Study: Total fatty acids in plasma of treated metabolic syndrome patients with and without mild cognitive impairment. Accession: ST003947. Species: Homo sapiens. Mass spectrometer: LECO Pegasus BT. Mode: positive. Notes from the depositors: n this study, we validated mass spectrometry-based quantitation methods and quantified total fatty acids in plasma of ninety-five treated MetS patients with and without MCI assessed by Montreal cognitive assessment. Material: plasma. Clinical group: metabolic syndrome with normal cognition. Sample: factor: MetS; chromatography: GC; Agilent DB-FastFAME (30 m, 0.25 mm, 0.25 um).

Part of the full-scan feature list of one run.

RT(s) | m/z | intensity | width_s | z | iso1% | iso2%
248 | 74.0 | 3.2e5 | 273 | - | - | -
386 | 74.0 | 2.6e3 | 112 | - | - | -
502 | 74.0 | 1.1e4 | 115 | - | - | -
624 | 74.0 | 2.6e5 | 77 | - | - | -
795 | 69.1 | 7.1e3 | 74 | - | - | -
1116 | 79.1 | 3.1e3 | 20 | - | - | -
1134 | 79.1 | 2.2e4 | 16 | - | - | -
1134 | 67.1 | 1.3e4 | 18 | - | - | -
